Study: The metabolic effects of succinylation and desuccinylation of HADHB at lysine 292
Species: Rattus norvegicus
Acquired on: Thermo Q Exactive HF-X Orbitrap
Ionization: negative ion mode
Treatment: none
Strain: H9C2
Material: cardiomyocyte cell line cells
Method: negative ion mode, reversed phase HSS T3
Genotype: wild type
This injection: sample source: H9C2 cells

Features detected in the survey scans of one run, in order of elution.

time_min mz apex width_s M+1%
3.62 586.2559 6.5e5 5 -
3.64 165.0545 3.5e6 7 10
3.64 96.9758 7.0e5 28 -
3.64 267.0996 6.5e5 8 -
3.64 298.1475 5.7e5 5 -
3.64 291.1442 5.1e5 5 -
3.64 292.0948 5.0e5 11 -
3.65 642.2918 1.4e6 6 -
3.65 493.2652 8.1e5 5 -
3.65 139.0753 7.5e5 32 -
3.65 802.3346 7.5e5 7 -
3.65 558.1217 7.5e5 8 -
3.66 434.1597 5.0e6 6 19
3.66 317.1169 3.0e6 6 16
3.66 236.0926 2.2e6 7 -
3.66 562.7576 1.9e6 5 37
3.66 83.0241 1.6e6 3 -
3.66 653.3736 1.1e6 4 -
3.66 652.8805 9.7e5 2 -
3.66 519.2811 8.1e5 5 -
3.66 412.0678 6.6e5 4 -
3.66 251.0777 5.6e5 5 -
3.66 744.8463 5.0e5 5 -
3.67 135.0441 5.5e6 9 7
3.67 225.0072 6.6e5 7 -
3.67 532.1950 6.0e5 5 -
3.69 120.0446 5.1e6 6 9
3.69 372.1556 5.4e5 6 -
3.69 461.1769 5.0e5 5 -
3.70 394.1111 5.8e5 9 -
3.70 153.0297 5.5e5 10 -
3.71 241.1059 1.8e6 6 -
3.71 207.0113 7.0e5 11 -
3.71 853.4224 5.0e5 4 -
3.72 445.6734 2.4e6 7 51
3.72 136.0156 2.2e6 5 -
3.72 892.3470 1.6e6 5 60
3.72 228.0690 8.0e5 9 -
3.74 163.0391 1.6e6 17 -
3.74 255.1169 6.1e5 5 -
3.74 119.0490 5.9e5 10 -
3.74 464.1523 5.0e5 13 -
3.75 187.0060 3.5e6 11 8
3.75 476.1704 1.2e6 9 36
3.75 438.1347 1.2e6 10 -
3.75 621.8248 7.6e5 5 70
3.75 197.0810 6.7e5 23 -
3.75 170.0897 5.8e5 12 -
3.76 136.0393 1.0e6 8 -
3.77 94.9241 5.4e6 14 -
3.77 631.2704 1.5e6 7 49
3.77 500.1144 1.2e6 13 36
3.77 146.0240 9.8e5 12 -
3.79 202.0901 3.6e6 5 -
3.79 192.9576 5.8e5 37 -
3.79 463.2565 5.6e5 5 -
3.79 355.1395 5.5e5 6 -
3.80 513.1554 2.9e6 8 25
3.81 598.7733 6.9e5 5 48
3.81 480.1465 6.7e5 5 -
3.82 177.0548 2.1e6 6 -
3.82 204.0660 7.4e5 7 -
3.82 255.0089 5.8e5 6 -
3.84 93.0336 4.2e6 10 -
3.84 688.6051 1.6e6 5 30
3.85 155.0009 1.4e6 92 -
3.85 193.0866 1.1e6 7 -
3.85 689.2740 9.6e5 5 -
3.86 288.1268 3.1e6 5 16
3.86 424.1538 1.5e6 6 -
3.86 310.1091 5.7e5 5 -
3.86 210.1495 5.6e5 4 -
3.86 456.1796 5.1e5 5 -
3.87 388.1532 8.1e5 13 -
3.87 337.0786 6.4e5 5 -
3.87 149.0959 5.9e5 8 -
3.89 123.0443 2.1e6 6 -
3.89 408.1230 5.8e5 11 -
3.90 151.0247 9.7e5 8 -
3.91 131.0705 5.2e6 8 8
3.91 371.0598 2.8e6 11 24
3.91 261.1347 6.5e5 8 -
3.91 200.1283 6.3e5 6 -
3.92 239.0909 1.9e6 8 -
3.92 473.0049 1.4e6 10 -
3.92 201.1129 1.0e6 17 -
3.92 217.1071 8.4e5 16 -
3.92 518.2156 7.9e5 8 -
3.92 796.3663 6.5e5 6 84
3.94 324.0899 2.8e6 16 18
3.94 494.1635 1.5e6 6 -
3.94 389.1155 1.4e6 6 -
3.94 435.0496 9.0e5 10 -
3.94 183.0651 8.6e5 8 -
3.94 427.0707 6.9e5 8 -
3.94 558.2133 6.9e5 9 -
3.94 229.1079 6.2e5 16 -
3.94 213.1491 5.2e5 10 -
3.95 530.1254 3.1e6 6 25
3.95 343.0870 2.6e6 7 20
3.95 365.0710 1.5e6 7 -
3.95 405.0876 1.4e6 7 -
3.95 186.0922 1.1e6 9 -
3.95 233.0923 7.2e5 7 -
3.95 88.2611 7.2e5 11 -
3.95 367.0679 6.7e5 6 -
3.95 227.0917 5.2e5 34 -
3.96 554.1789 7.6e5 9 -
3.96 134.0239 7.0e5 5 -
3.96 284.1291 6.8e5 5 -
3.96 225.1123 6.7e5 15 -
3.96 231.1240 6.7e5 8 -
3.96 141.0909 6.4e5 56 -
3.96 502.2331 6.1e5 4 -
3.98 237.0758 5.7e6 6 15
3.98 188.1075 1.9e6 10 -
3.98 432.1803 1.8e6 8 -
3.98 266.0852 1.4e6 11 27
3.98 871.9316 9.0e5 5 110
3.98 470.1598 7.6e5 8 -
3.98 137.0346 7.5e5 20 -
3.98 138.0263 6.3e5 4 -
3.98 182.0087 5.1e5 5 -
3.99 667.3172 2.2e6 6 78
3.99 542.1249 1.0e6 6 -
3.99 175.0970 5.9e5 11 -
4.00 211.0963 1.4e6 7 -
4.00 129.0909 1.1e6 38 -
4.00 146.9650 5.6e5 18 -
4.00 225.0072 5.4e5 8 -
4.01 375.0317 3.0e6 11 20
4.01 411.0060 2.7e6 10 -
4.01 217.0022 2.1e6 62 -
4.01 413.0033 9.0e5 10 -
4.01 255.0874 8.4e5 7 -
4.01 118.0286 5.4e5 5 -
4.03 94.9241 5.1e6 61 -
4.03 313.0941 3.5e6 4 -
4.03 303.1381 1.6e6 5 -
4.03 460.1738 1.1e6 7 -
4.03 195.1017 5.2e5 11 -
4.05 297.1347 5.9e6 6 18
4.05 185.0811 3.1e6 14 -
4.05 333.1111 2.7e6 7 -
4.05 357.1541 2.5e6 7 18
4.05 158.0895 1.5e6 18 -
4.05 638.2746 1.0e6 5 -
4.05 602.7967 9.5e5 5 89
4.05 490.1850 9.1e5 4 -
4.05 193.0496 9.0e5 11 -
4.05 335.1075 8.7e5 6 -
4.05 155.1067 6.5e5 12 -
4.05 209.0454 6.3e5 7 -
4.05 356.1899 6.1e5 3 -
4.05 160.0395 5.7e5 4 -
4.06 189.1126 2.2e6 8 -
4.06 297.0000 1.6e6 6 -
4.06 315.1738 8.9e5 4 -
4.06 153.0911 6.5e5 14 -
4.06 177.0913 5.3e5 13 -
4.06 112.9982 5.1e5 63 -
4.07 891.8638 1.6e6 5 -
4.07 113.0595 1.6e6 11 -
4.07 249.0771 1.1e6 5 -
4.07 440.1634 9.4e5 3 -
4.09 382.9765 2.2e6 5 -
4.09 256.9821 1.0e6 5 -
4.09 335.0269 5.9e5 7 -
4.10 266.9892 6.1e6 7 -
4.10 317.0016 6.0e6 5 16
4.10 300.9712 3.2e6 6 -
4.10 248.9799 2.8e6 7 -
4.10 558.9862 2.4e6 4 -
4.10 90.0336 2.2e6 4 -
4.10 360.9919 1.9e6 5 -
4.10 602.9499 1.6e6 4 -
4.10 492.9900 1.5e6 4 -
4.10 316.9626 1.4e6 6 -
4.10 147.0439 1.4e6 5 -
4.10 398.9475 1.1e6 5 -
4.10 243.1235 7.9e5 6 -
4.11 376.9650 4.5e6 6 -
4.11 314.9666 3.4e6 7 -
4.11 323.0748 2.6e6 3 -
4.11 280.1311 1.3e6 3 -
4.11 358.9308 1.0e6 4 -
4.12 240.0424 4.5e6 6 -
4.12 354.9583 2.5e6 7 -
4.12 150.0078 2.0e6 4 -
4.12 181.0858 8.9e5 7 -
4.14 203.0139 4.2e6 6 -
4.14 239.0592 3.8e6 4 -
4.14 151.0049 2.3e6 6 -
4.14 223.0283 1.7e6 3 -
4.14 267.0383 1.6e6 4 -
4.14 249.9869 1.5e6 5 -
4.14 242.0396 1.5e6 4 -
4.14 336.9485 1.3e6 7 -
4.14 229.0111 9.9e5 4 -
4.15 285.0748 2.6e6 3 -
